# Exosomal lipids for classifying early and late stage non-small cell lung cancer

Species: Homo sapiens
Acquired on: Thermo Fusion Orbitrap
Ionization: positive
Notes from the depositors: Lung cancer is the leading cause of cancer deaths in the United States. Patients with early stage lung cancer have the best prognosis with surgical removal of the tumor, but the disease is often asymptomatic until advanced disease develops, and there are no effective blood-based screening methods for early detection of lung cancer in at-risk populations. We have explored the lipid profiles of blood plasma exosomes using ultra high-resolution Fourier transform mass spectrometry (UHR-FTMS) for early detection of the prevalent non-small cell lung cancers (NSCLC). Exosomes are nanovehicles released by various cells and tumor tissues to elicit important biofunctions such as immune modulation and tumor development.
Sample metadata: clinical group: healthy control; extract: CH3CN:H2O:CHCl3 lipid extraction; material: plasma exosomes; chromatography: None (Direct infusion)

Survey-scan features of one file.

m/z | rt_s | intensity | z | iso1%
564.499 | 111 | 9.2e5 | 1 | 36
824.770 | 111 | 7.5e5 | - | -
928.831 | 111 | 6.2e5 | - | -
533.457 | 111 | 4.1e5 | - | -
1531.345 | 111 | 3.2e5 | - | -
261.185 | 111 | 2.2e5 | - | -
808.585 | 117 | 3.8e6 | - | -
822.754 | 117 | 1.7e6 | - | -
569.454 | 117 | 5.0e5 | 1 | 56
583.470 | 117 | 4.9e5 | 1 | 57
372.231 | 117 | 3.4e5 | - | -
653.415 | 117 | 3.1e5 | - | -
848.822 | 117 | 3.0e5 | - | -
564.447 | 117 | 2.3e5 | - | -
620.536 | 122 | 2.9e5 | - | -
277.216 | 122 | 2.8e5 | - | -
780.459 | 122 | 2.3e5 | - | -
499.305 | 127 | 2.8e5 | - | -
239.128 | 127 | 2.5e5 | - | -
946.786 | 133 | 2.6e5 | - | -
1317.220 | 138 | 3.4e5 | - | -
490.265 | 138 | 2.7e5 | - | -
569.461 | 143 | 3.1e5 | - | -
842.723 | 143 | 2.7e5 | - | -
903.820 | 149 | 8.1e6 | - | -
730.594 | 149 | 3.3e5 | - | -
329.243 | 149 | 2.0e5 | - | -
976.854 | 149 | 2.0e5 | - | -
879.741 | 154 | 3.6e6 | - | -
907.851 | 154 | 6.2e5 | - | -
799.669 | 154 | 2.8e5 | - | -
837.773 | 154 | 2.1e5 | - | -
905.757 | 160 | 2.0e6 | - | -
1320.158 | 160 | 3.1e5 | - | -
876.713 | 160 | 3.0e5 | - | -
790.623 | 160 | 2.6e5 | - | -
757.622 | 160 | 2.5e5 | - | -
932.725 | 165 | 3.5e5 | - | -
279.159 | 165 | 3.2e5 | - | -
766.581 | 165 | 2.8e5 | - | -
1339.203 | 170 | 3.1e5 | 1 | 101
504.328 | 170 | 2.9e5 | - | -
949.805 | 170 | 2.8e5 | - | -
884.773 | 170 | 2.7e5 | - | -
986.926 | 170 | 2.7e5 | - | -
677.685 | 170 | 2.5e5 | - | -
924.801 | 176 | 1.6e6 | - | -
855.741 | 176 | 8.2e5 | - | -
616.463 | 176 | 3.2e5 | - | -
1550.389 | 176 | 2.8e5 | - | -
431.247 | 176 | 2.7e5 | - | -
158.190 | 176 | 2.7e5 | - | -
505.322 | 176 | 2.6e5 | - | -
785.588 | 181 | 4.4e6 | - | -
1528.326 | 181 | 3.2e5 | - | -
674.593 | 181 | 3.1e5 | - | -
814.632 | 181 | 2.7e5 | - | -
858.755 | 181 | 2.5e5 | - | -
473.286 | 186 | 3.2e5 | - | -
459.280 | 186 | 3.0e5 | - | -
278.186 | 186 | 2.5e5 | - | -
905.757 | 192 | 1.9e6 | - | -
822.754 | 192 | 1.8e6 | - | -
644.625 | 192 | 3.0e5 | - | -
270.315 | 192 | 2.6e5 | - | -
652.411 | 197 | 1.0e6 | 1 | 31
907.851 | 197 | 6.6e5 | - | -
853.805 | 197 | 4.5e5 | - | -
167.070 | 197 | 3.1e5 | - | -
410.472 | 197 | 2.9e5 | - | -
219.174 | 203 | 3.5e7 | 1 | 17
432.280 | 203 | 1.1e7 | - | -
476.307 | 203 | 9.2e6 | 1 | 20
195.102 | 203 | 8.8e6 | 1 | 9
193.122 | 203 | 8.4e6 | 1 | 10
279.232 | 203 | 6.9e6 | 1 | 19
529.462 | 203 | 6.2e6 | 1 | 40
520.333 | 203 | 6.2e6 | 1 | 23
344.228 | 203 | 5.4e6 | - | -
221.154 | 203 | 3.9e6 | 1 | 11
564.359 | 203 | 3.8e6 | 1 | 25
560.328 | 203 | 2.4e6 | - | -
608.385 | 203 | 2.2e6 | - | -
516.302 | 203 | 2.1e6 | - | -
604.354 | 203 | 2.0e6 | 1 | 29
371.228 | 203 | 1.9e6 | - | -
680.634 | 203 | 1.8e6 | 1 | 50
924.801 | 203 | 1.7e6 | - | -
648.380 | 203 | 1.6e6 | 1 | 34
179.107 | 203 | 1.6e6 | - | -
251.201 | 203 | 1.4e6 | - | -
283.190 | 203 | 1.1e6 | - | -
161.096 | 203 | 1.1e6 | - | -
692.406 | 203 | 1.0e6 | 1 | 35
180.138 | 203 | 8.7e5 | - | -
914.817 | 203 | 8.2e5 | 1 | 54
606.546 | 203 | 8.1e5 | - | -
415.254 | 203 | 8.0e5 | - | -
916.833 | 203 | 7.3e5 | 1 | 69
694.496 | 203 | 7.0e5 | 1 | 48
